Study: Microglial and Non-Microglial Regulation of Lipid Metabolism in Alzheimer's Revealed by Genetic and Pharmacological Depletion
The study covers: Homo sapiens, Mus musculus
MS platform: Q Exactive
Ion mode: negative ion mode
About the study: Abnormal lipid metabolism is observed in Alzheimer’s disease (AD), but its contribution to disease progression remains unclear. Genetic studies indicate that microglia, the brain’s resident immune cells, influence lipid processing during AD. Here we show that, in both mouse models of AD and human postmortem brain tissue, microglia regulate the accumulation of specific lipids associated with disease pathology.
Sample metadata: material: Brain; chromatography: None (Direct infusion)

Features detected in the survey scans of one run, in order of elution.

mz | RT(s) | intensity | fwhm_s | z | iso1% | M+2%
626.948 | 75 | 3.7e4 | 7 | - | - | -
776.477 | 75 | 3.6e4 | 3 | - | - | -
944.507 | 76 | 4.5e4 | 11 | - | - | -
904.513 | 76 | 4.0e4 | 4 | - | - | -
818.578 | 76 | 3.9e4 | 4 | - | - | -
769.392 | 76 | 3.8e4 | 7 | - | - | -
820.639 | 76 | 3.7e4 | 6 | - | - | -
523.228 | 76 | 4.1e4 | 10 | - | - | -
768.953 | 76 | 3.5e4 | 4 | - | - | -
736.947 | 78 | 2.7e4 | 4 | - | - | -
532.296 | 79 | 4.7e4 | 4 | - | - | -
876.524 | 79 | 4.1e4 | 4 | - | - | -
984.081 | 79 | 3.3e4 | 7 | - | - | -
621.286 | 79 | 3.1e4 | 4 | - | - | -
791.596 | 79 | 2.6e4 | 4 | - | - | -
865.567 | 79 | 3.7e4 | 4 | - | - | -
759.937 | 79 | 3.7e4 | 5 | - | - | -
673.477 | 79 | 3.4e4 | 13 | - | - | -
806.494 | 80 | 4.7e4 | 4 | - | - | -
808.544 | 80 | 4.6e4 | 12 | - | - | -
696.476 | 80 | 4.3e4 | 3 | - | - | -
881.617 | 80 | 4.0e4 | 6 | - | - | -
752.941 | 80 | 3.8e4 | 12 | - | - | -
879.497 | 80 | 3.3e4 | 7 | - | - | -
501.278 | 81 | 4.5e4 | 5 | - | - | -
958.915 | 81 | 4.3e4 | 5 | - | - | -
795.592 | 81 | 4.1e4 | 4 | - | - | -
772.580 | 81 | 3.7e4 | 5 | - | - | -
604.476 | 81 | 3.7e4 | 6 | - | - | -
873.593 | 81 | 3.6e4 | 10 | - | - | -
650.400 | 81 | 3.2e4 | 4 | - | - | -
953.835 | 81 | 2.8e4 | 4 | - | - | -
507.233 | 81 | 2.4e4 | 6 | - | - | -
818.605 | 81 | 3.9e4 | 3 | - | - | -
620.289 | 81 | 3.8e4 | 8 | - | - | -
726.942 | 81 | 3.5e4 | 3 | - | - | -
590.497 | 82 | 4.4e4 | 13 | - | - | -
922.605 | 82 | 3.5e4 | 11 | - | - | -
889.667 | 82 | 3.8e4 | 7 | - | - | -
753.559 | 84 | 4.3e4 | 8 | - | - | -
819.571 | 84 | 3.9e4 | 15 | - | - | -
576.951 | 85 | 4.7e4 | 9 | - | - | -
591.399 | 85 | 4.5e4 | 3 | - | - | -
821.932 | 85 | 4.4e4 | 13 | - | - | -
531.302 | 85 | 4.3e4 | 25 | - | - | -
759.470 | 85 | 4.2e4 | 14 | - | - | -
776.495 | 85 | 4.1e4 | 6 | - | - | -
851.608 | 85 | 3.9e4 | 9 | - | - | -
640.343 | 85 | 3.8e4 | 7 | - | - | -
904.649 | 85 | 3.6e4 | 4 | - | - | -
701.509 | 85 | 3.3e4 | 4 | - | - | -
738.536 | 85 | 3.3e4 | 4 | - | - | -
888.931 | 85 | 3.1e4 | 4 | - | - | -
902.634 | 85 | 4.7e4 | 2 | - | - | -
772.581 | 85 | 4.4e4 | 3 | - | - | -
794.504 | 85 | 3.2e4 | 3 | - | - | -
696.476 | 85 | 3.1e4 | 4 | - | - | -
692.483 | 85 | 3.0e4 | 3 | - | - | -
836.469 | 87 | 4.4e4 | 8 | - | - | -
820.639 | 87 | 4.3e4 | 5 | - | - | -
786.927 | 88 | 4.4e4 | 9 | - | - | -
846.498 | 88 | 4.4e4 | 6 | - | - | -
570.946 | 88 | 4.2e4 | 3 | - | - | -
830.481 | 88 | 4.0e4 | 2 | - | - | -
925.921 | 88 | 4.0e4 | 5 | - | - | -
910.934 | 88 | 4.0e4 | 10 | - | - | -
681.500 | 88 | 4.0e4 | 7 | - | - | -
881.536 | 88 | 3.8e4 | 6 | - | - | -
631.540 | 88 | 3.6e4 | 6 | - | - | -
779.477 | 88 | 3.5e4 | 3 | - | - | -
941.801 | 88 | 2.9e4 | 6 | - | - | -
565.366 | 88 | 4.1e4 | 5 | - | - | -
902.517 | 88 | 3.6e4 | 4 | - | - | -
856.497 | 88 | 3.3e4 | 4 | - | - | -
825.519 | 88 | 3.0e4 | 3 | - | - | -
659.517 | 89 | 4.3e4 | 5 | - | - | -
836.922 | 89 | 4.1e4 | 4 | - | - | -
535.230 | 89 | 3.5e4 | 4 | - | - | -
536.960 | 89 | 2.9e4 | 4 | - | - | -
569.440 | 89 | 2.9e4 | 5 | - | - | -
776.495 | 92 | 3.9e4 | 8 | - | - | -
539.261 | 92 | 3.7e4 | 6 | - | - | -
865.667 | 92 | 3.1e4 | 3 | - | - | -
658.429 | 92 | 3.0e4 | 4 | - | - | -
702.541 | 92 | 3.9e4 | 9 | - | - | -
785.486 | 92 | 3.8e4 | 7 | - | - | -
680.572 | 92 | 3.8e4 | 8 | - | - | -
870.618 | 93 | 4.6e4 | 8 | - | - | -
946.577 | 93 | 3.7e4 | 8 | - | - | -
581.431 | 93 | 3.7e4 | 6 | - | - | -
879.497 | 93 | 3.7e4 | 4 | - | - | -
851.570 | 93 | 3.6e4 | 8 | - | - | -
835.572 | 93 | 3.6e4 | 3 | - | - | -
781.473 | 93 | 3.4e4 | 3 | - | - | -
843.590 | 93 | 3.2e4 | 6 | - | - | -
741.499 | 93 | 3.1e4 | 5 | - | - | -
849.592 | 93 | 3.1e4 | 7 | - | - | -
791.596 | 93 | 2.9e4 | 7 | - | - | -
856.533 | 93 | 4.2e4 | 9 | - | - | -
808.542 | 93 | 4.0e4 | 5 | - | - | -
849.571 | 93 | 3.4e4 | 4 | - | - | -
770.424 | 93 | 3.3e4 | 4 | - | - | -
806.494 | 93 | 3.2e4 | 4 | - | - | -
804.550 | 93 | 2.5e4 | 5 | - | - | -
783.529 | 94 | 3.2e4 | 6 | - | - | -
832.541 | 94 | 3.7e4 | 7 | - | - | -
884.088 | 94 | 3.5e4 | 4 | - | - | -
618.963 | 94 | 3.3e4 | 3 | - | - | -
659.517 | 95 | 3.4e4 | 3 | - | - | -
855.519 | 95 | 2.9e4 | 4 | - | - | -
509.213 | 96 | 3.1e4 | 5 | - | - | -
855.934 | 96 | 3.1e4 | 5 | - | - | -
738.943 | 97 | 3.7e4 | 10 | - | - | -
651.472 | 98 | 3.4e4 | 5 | - | - | -
759.936 | 98 | 3.9e4 | 9 | - | - | -
825.520 | 99 | 4.6e4 | 13 | - | - | -
850.519 | 99 | 4.6e4 | 10 | - | - | -
715.565 | 99 | 4.2e4 | 6 | - | - | -
851.588 | 99 | 3.2e4 | 3 | - | - | -
958.916 | 99 | 4.6e4 | 13 | - | - | -
878.518 | 99 | 4.5e4 | 4 | - | - | -
760.944 | 100 | 4.2e4 | 7 | - | - | -
535.230 | 100 | 3.8e4 | 4 | - | - | -
848.560 | 100 | 3.6e4 | 3 | - | - | -
820.462 | 100 | 4.5e4 | 19 | - | - | -
821.932 | 100 | 4.2e4 | 3 | - | - | -
544.369 | 100 | 3.7e4 | 6 | - | - | -
759.470 | 100 | 3.7e4 | 5 | - | - | -
855.934 | 100 | 3.5e4 | 3 | - | - | -
686.950 | 101 | 4.0e4 | 8 | - | - | -
922.605 | 101 | 4.0e4 | 5 | - | - | -
754.548 | 101 | 3.5e4 | 4 | - | - | -
902.634 | 102 | 4.6e4 | 47 | - | - | -
545.318 | 102 | 4.4e4 | 4 | - | - | -
785.486 | 102 | 4.2e4 | 7 | - | - | -
781.473 | 102 | 3.4e4 | 8 | - | - | -
881.536 | 103 | 4.6e4 | 9 | - | - | -
888.932 | 103 | 3.8e4 | 8 | - | - | -
953.835 | 103 | 4.4e4 | 15 | - | - | -
568.265 | 103 | 4.3e4 | 14 | - | - | -
659.517 | 104 | 4.5e4 | 12 | - | - | -
738.387 | 104 | 3.9e4 | 14 | - | - | -
571.108 | 104 | 3.5e4 | 13 | - | - | -
597.426 | 104 | 4.4e4 | 13 | - | - | -
768.953 | 104 | 4.1e4 | 5 | - | - | -
631.541 | 105 | 4.2e4 | 5 | - | - | -
760.945 | 105 | 3.7e4 | 5 | - | - | -
769.393 | 105 | 4.6e4 | 3 | - | - | -
856.533 | 105 | 4.6e4 | 5 | - | - | -
872.516 | 105 | 4.2e4 | 10 | - | - | -
836.469 | 105 | 4.2e4 | 15 | - | - | -
565.366 | 105 | 4.1e4 | 20 | - | - | -
539.261 | 105 | 3.8e4 | 6 | - | - | -
849.593 | 106 | 4.2e4 | 4 | - | - | -
552.955 | 106 | 3.5e4 | 10 | - | - | -
781.473 | 106 | 4.6e4 | 3 | - | - | -
620.288 | 106 | 3.4e4 | 5 | - | - | -
810.941 | 107 | 4.6e4 | 7 | - | - | -
536.960 | 107 | 4.0e4 | 5 | - | - | -
772.581 | 107 | 3.9e4 | 5 | - | - | -
865.567 | 107 | 3.4e4 | 5 | - | - | -
850.520 | 108 | 4.1e4 | 3 | - | - | -
849.572 | 108 | 3.6e4 | 3 | - | - | -
921.612 | 110 | 4.0e4 | 3 | - | - | -
808.544 | 110 | 3.7e4 | 4 | - | - | -
918.593 | 111 | 4.4e4 | 5 | - | - | -
599.317 | 111 | 4.1e4 | 6 | - | - | -
738.536 | 111 | 3.9e4 | 4 | - | - | -
544.368 | 112 | 4.5e4 | 4 | - | - | -
870.618 | 112 | 4.1e4 | 12 | - | - | -
569.439 | 112 | 3.9e4 | 4 | - | - | -
890.680 | 112 | 3.9e4 | 5 | - | - | -
668.960 | 112 | 3.8e4 | 6 | - | - | -
768.953 | 112 | 4.3e4 | 5 | - | - | -
918.926 | 112 | 4.1e4 | 5 | - | - | -
654.556 | 113 | 4.5e4 | 44 | - | - | -
895.484 | 113 | 3.9e4 | 4 | - | - | -
680.571 | 114 | 4.5e4 | 28 | - | - | -
685.588 | 114 | 3.9e4 | 8 | - | - | -
631.541 | 114 | 3.5e4 | 5 | - | - | -
814.719 | 114 | 4.7e4 | 4 | - | - | -
874.649 | 114 | 4.1e4 | 7 | - | - | -
696.477 | 114 | 3.9e4 | 9 | - | - | -
689.482 | 115 | 4.4e4 | 8 | - | - | -
754.548 | 115 | 4.3e4 | 14 | - | - | -
825.520 | 115 | 4.5e4 | 4 | - | - | -
877.669 | 116 | 3.9e4 | 3 | - | - | -
879.497 | 118 | 4.6e4 | 26 | - | - | -
850.519 | 118 | 4.6e4 | 7 | - | - | -
849.572 | 118 | 4.4e4 | 4 | - | - | -
835.574 | 118 | 4.3e4 | 3 | - | - | -
881.618 | 118 | 4.1e4 | 9 | - | - | -
565.366 | 119 | 4.3e4 | 3 | - | - | -
768.953 | 119 | 4.2e4 | 3 | - | - | -
818.579 | 119 | 3.6e4 | 7 | - | - | -
855.519 | 119 | 3.3e4 | 4 | - | - | -
702.541 | 119 | 4.5e4 | 11 | - | - | -
870.618 | 119 | 3.8e4 | 4 | - | - | -
838.537 | 119 | 3.3e4 | 4 | - | - | -
902.517 | 119 | 3.3e4 | 5 | - | - | -
781.473 | 120 | 4.5e4 | 7 | - | - | -
681.500 | 121 | 4.5e4 | 4 | - | - | -
889.668 | 121 | 3.9e4 | 15 | - | - | -
788.939 | 121 | 4.7e4 | 12 | - | - | -
875.924 | 121 | 4.5e4 | 5 | - | - | -
832.541 | 121 | 3.9e4 | 6 | - | - | -
918.925 | 121 | 3.9e4 | 8 | - | - | -
941.800 | 121 | 3.0e4 | 4 | - | - | -
772.580 | 122 | 4.7e4 | 19 | - | - | -
730.562 | 122 | 4.0e4 | 3 | - | - | -
770.565 | 122 | 3.8e4 | 8 | - | - | -
523.228 | 122 | 3.5e4 | 4 | - | - | -
786.944 | 122 | 3.7e4 | 7 | - | - | -
819.570 | 122 | 3.4e4 | 4 | - | - | -
877.586 | 123 | 4.2e4 | 6 | - | - | -
916.650 | 123 | 3.6e4 | 5 | - | - | -
531.302 | 123 | 3.5e4 | 7 | - | - | -
849.572 | 123 | 4.4e4 | 11 | - | - | -
806.494 | 123 | 3.3e4 | 4 | - | - | -
760.483 | 124 | 4.5e4 | 16 | - | - | -
586.957 | 124 | 3.9e4 | 10 | - | - | -
855.933 | 124 | 3.8e4 | 6 | - | - | -
958.917 | 124 | 3.4e4 | 7 | - | - | -
908.920 | 124 | 3.7e4 | 3 | - | - | -
662.535 | 124 | 3.3e4 | 3 | - | - | -
768.953 | 124 | 3.2e4 | 6 | - | - | -
536.960 | 125 | 4.5e4 | 5 | - | - | -
638.949 | 125 | 4.1e4 | 8 | - | - | -
851.570 | 125 | 3.9e4 | 3 | - | - | -
753.558 | 125 | 3.2e4 | 3 | - | - | -
855.519 | 125 | 2.9e4 | 4 | - | - | -
838.537 | 126 | 4.1e4 | 16 | - | - | -
834.945 | 126 | 3.6e4 | 2 | - | - | -
876.524 | 126 | 4.2e4 | 12 | - | - | -
535.230 | 126 | 3.8e4 | 7 | - | - | -
829.486 | 126 | 3.7e4 | 3 | - | - | -
654.556 | 126 | 3.0e4 | 3 | - | - | -
689.482 | 127 | 3.8e4 | 12 | - | - | -
590.497 | 127 | 3.4e4 | 5 | - | - | -
835.574 | 127 | 2.8e4 | 9 | - | - | -
754.534 | 127 | 3.3e4 | 4 | - | - | -
759.470 | 128 | 3.6e4 | 18 | - | - | -
641.524 | 128 | 4.1e4 | 5 | - | - | -
870.618 | 128 | 4.0e4 | 12 | - | - | -
684.471 | 128 | 3.3e4 | 4 | - | - | -
874.649 | 129 | 4.4e4 | 9 | - | - | -
730.563 | 129 | 4.1e4 | 4 | - | - | -
851.588 | 129 | 3.7e4 | 4 | - | - | -
819.570 | 129 | 3.9e4 | 5 | - | - | -
814.719 | 129 | 3.9e4 | 5 | - | - | -
832.541 | 129 | 3.9e4 | 10 | - | - | -
822.629 | 129 | 3.0e4 | 4 | - | - | -
726.942 | 130 | 4.1e4 | 5 | - | - | -
834.575 | 130 | 4.6e4 | 5 | - | - | -
818.605 | 130 | 4.3e4 | 4 | - | - | -
821.933 | 131 | 3.9e4 | 4 | - | - | -
851.570 | 132 | 3.6e4 | 6 | - | - | -
872.517 | 132 | 4.1e4 | 5 | - | - | -
776.477 | 133 | 3.6e4 | 4 | - | - | -
865.566 | 133 | 4.0e4 | 5 | - | - | -
820.602 | 135 | 3.4e4 | 5 | - | - | -
754.548 | 135 | 4.5e4 | 10 | - | - | -
581.291 | 136 | 4.2e4 | 3 | - | - | -
510.377 | 137 | 3.8e4 | 5 | - | - | -
571.108 | 138 | 4.6e4 | 6 | - | - | -
680.571 | 138 | 4.1e4 | 12 | - | - | -
696.476 | 139 | 4.6e4 | 11 | - | - | -
628.379 | 139 | 4.6e4 | 12 | - | - | -
810.596 | 139 | 4.6e4 | 4 | - | - | -
754.511 | 139 | 4.1e4 | 12 | - | - | -
752.555 | 141 | 4.7e4 | 3 | - | - | -
754.549 | 141 | 4.7e4 | 5 | - | - | -
895.483 | 141 | 4.2e4 | 9 | - | - | -
776.477 | 141 | 4.1e4 | 10 | - | - | -
902.634 | 141 | 4.6e4 | 3 | - | - | -
791.596 | 142 | 4.4e4 | 3 | - | - | -
838.536 | 142 | 3.9e4 | 4 | - | - | -
591.399 | 143 | 4.2e4 | 4 | - | - | -
921.611 | 143 | 4.1e4 | 6 | - | - | -
544.369 | 144 | 3.6e4 | 3 | - | - | -
608.949 | 146 | 4.3e4 | 3 | - | - | -
814.719 | 146 | 3.8e4 | 8 | - | - | -
902.634 | 146 | 3.2e4 | 4 | - | - | -
693.442 | 146 | 3.9e4 | 4 | - | - | -
912.456 | 146 | 3.7e4 | 8 | - | - | -
579.445 | 147 | 4.0e4 | 5 | - | - | -
535.230 | 148 | 4.1e4 | 12 | - | - | -
786.944 | 148 | 4.0e4 | 5 | - | - | -
523.228 | 148 | 3.8e4 | 4 | - | - | -
941.800 | 149 | 4.6e4 | 6 | - | - | -
571.108 | 149 | 3.6e4 | 5 | - | - | -
754.512 | 149 | 4.5e4 | 9 | - | - | -
585.123 | 149 | 4.1e4 | 6 | - | - | -
636.953 | 150 | 4.0e4 | 4 | - | - | -
851.493 | 150 | 4.4e4 | 4 | - | - | -
718.530 | 151 | 4.2e4 | 10 | - | - | -
794.946 | 151 | 4.2e4 | 3 | - | - | -
552.955 | 151 | 3.6e4 | 4 | - | - | -
800.562 | 151 | 3.9e4 | 6 | - | - | -
884.444 | 151 | 3.7e4 | 4 | - | - | -
746.557 | 152 | 4.5e4 | 4 | - | - | -
878.518 | 152 | 3.9e4 | 7 | - | - | -
538.268 | 152 | 3.9e4 | 4 | - | - | -
776.495 | 154 | 4.3e4 | 5 | - | - | -
946.577 | 154 | 4.7e4 | 10 | - | - | -
913.576 | 155 | 3.6e4 | 5 | - | - | -
680.571 | 155 | 4.6e4 | 7 | - | - | -
544.369 | 155 | 4.4e4 | 10 | - | - | -
754.512 | 157 | 4.2e4 | 3 | - | - | -
941.800 | 157 | 3.9e4 | 2 | - | - | -
626.525 | 158 | 4.4e4 | 12 | - | - | -
545.318 | 158 | 4.1e4 | 3 | - | - | -
895.484 | 159 | 4.5e4 | 4 | - | - | -
887.844 | 160 | 4.5e4 | 4 | - | - | -
944.506 | 160 | 4.4e4 | 4 | - | - | -
628.379 | 160 | 3.6e4 | 10 | - | - | -
718.526 | 161 | 3.9e4 | 4 | - | - | -
826.431 | 162 | 4.4e4 | 5 | - | - | -
655.504 | 162 | 4.4e4 | 7 | - | - | -
680.571 | 162 | 3.4e4 | 4 | - | - | -
668.960 | 162 | 3.5e4 | 5 | - | - | -
689.482 | 164 | 4.5e4 | 4 | - | - | -
874.603 | 164 | 3.6e4 | 4 | - | - | -
732.550 | 164 | 4.2e4 | 3 | - | - | -
861.545 | 164 | 4.2e4 | 10 | - | - | -
599.316 | 164 | 3.9e4 | 5 | - | - | -
538.268 | 165 | 3.7e4 | 4 | - | - | -
884.444 | 165 | 3.3e4 | 4 | - | - | -
582.434 | 165 | 4.0e4 | 6 | - | - | -
754.511 | 165 | 4.0e4 | 5 | - | - | -
509.213 | 166 | 4.0e4 | 6 | - | - | -
891.924 | 166 | 4.0e4 | 5 | - | - | -
800.562 | 166 | 4.2e4 | 13 | - | - | -
878.518 | 167 | 4.5e4 | 4 | - | - | -
758.566 | 167 | 4.3e4 | 12 | - | - | -
753.558 | 168 | 3.1e4 | 4 | - | - | -
579.256 | 169 | 4.6e4 | 7 | - | - | -
710.947 | 170 | 3.6e4 | 6 | - | - | -
590.497 | 170 | 4.2e4 | 10 | - | - | -
730.562 | 170 | 4.1e4 | 6 | - | - | -
685.587 | 170 | 3.7e4 | 11 | - | - | -
738.943 | 170 | 3.4e4 | 5 | - | - | -
836.923 | 171 | 4.5e4 | 6 | - | - | -
654.556 | 171 | 4.0e4 | 5 | - | - | -
848.562 | 171 | 3.3e4 | 4 | - | - | -
845.606 | 171 | 4.3e4 | 7 | - | - | -
754.512 | 171 | 4.3e4 | 6 | - | - | -
851.493 | 171 | 3.6e4 | 5 | - | - | -
866.500 | 172 | 4.1e4 | 14 | - | - | -
585.124 | 173 | 4.5e4 | 8 | - | - | -
809.562 | 173 | 4.3e4 | 5 | - | - | -
851.609 | 173 | 4.2e4 | 10 | - | - | -
582.434 | 174 | 4.6e4 | 10 | - | - | -
779.477 | 174 | 4.5e4 | 11 | - | - | -
568.265 | 174 | 4.5e4 | 8 | - | - | -
760.581 | 174 | 4.5e4 | 13 | - | - | -
887.844 | 174 | 4.3e4 | 10 | - | - | -
850.517 | 174 | 3.7e4 | 5 | - | - | -
912.456 | 174 | 4.1e4 | 7 | - | - | -
814.719 | 175 | 4.1e4 | 7 | - | - | -
732.551 | 175 | 4.0e4 | 12 | - | - | -
531.302 | 176 | 4.1e4 | 8 | - | - | -
851.493 | 177 | 4.2e4 | 3 | - | - | -
545.318 | 177 | 4.5e4 | 18 | - | - | -
893.580 | 177 | 4.4e4 | 6 | - | - | -
568.966 | 177 | 3.3e4 | 6 | - | - | -
988.924 | 178 | 4.4e4 | 5 | - | - | -
830.624 | 178 | 4.1e4 | 11 | - | - | -
565.366 | 178 | 3.4e4 | 6 | - | - | -
758.566 | 179 | 4.5e4 | 11 | - | - | -
898.504 | 179 | 4.6e4 | 8 | - | - | -
599.317 | 179 | 3.9e4 | 8 | - | - | -
754.511 | 181 | 4.2e4 | 4 | - | - | -
873.593 | 181 | 3.3e4 | 5 | - | - | -
781.473 | 182 | 4.4e4 | 8 | - | - | -
893.617 | 182 | 4.3e4 | 10 | - | - | -
552.955 | 182 | 4.1e4 | 8 | - | - | -
660.951 | 183 | 3.6e4 | 3 | - | - | -
643.444 | 184 | 4.4e4 | 4 | - | - | -
544.369 | 184 | 4.3e4 | 9 | - | - | -
668.960 | 185 | 4.2e4 | 3 | - | - | -
794.946 | 185 | 4.5e4 | 9 | - | - | -
571.108 | 185 | 3.9e4 | 3 | - | - | -
746.556 | 186 | 4.5e4 | 7 | - | - | -
941.800 | 186 | 3.9e4 | 2 | - | - | -
579.256 | 186 | 3.9e4 | 6 | - | - | -
802.955 | 187 | 3.7e4 | 3 | - | - | -
538.268 | 187 | 3.9e4 | 6 | - | - | -
560.400 | 188 | 4.6e4 | 15 | - | - | -
845.606 | 189 | 4.5e4 | 9 | - | - | -
861.545 | 189 | 4.4e4 | 10 | - | - | -
988.924 | 189 | 4.4e4 | 17 | - | - | -
836.923 | 189 | 3.8e4 | 10 | - | - | -
608.949 | 189 | 4.4e4 | 6 | - | - | -
586.957 | 190 | 4.7e4 | 21 | - | - | -
910.460 | 190 | 4.6e4 | 14 | - | - | -
809.933 | 190 | 3.8e4 | 4 | - | - | -
599.317 | 190 | 3.7e4 | 5 | - | - | -
636.953 | 190 | 3.3e4 | 4 | - | - | -
760.582 | 190 | 4.0e4 | 6 | - | - | -
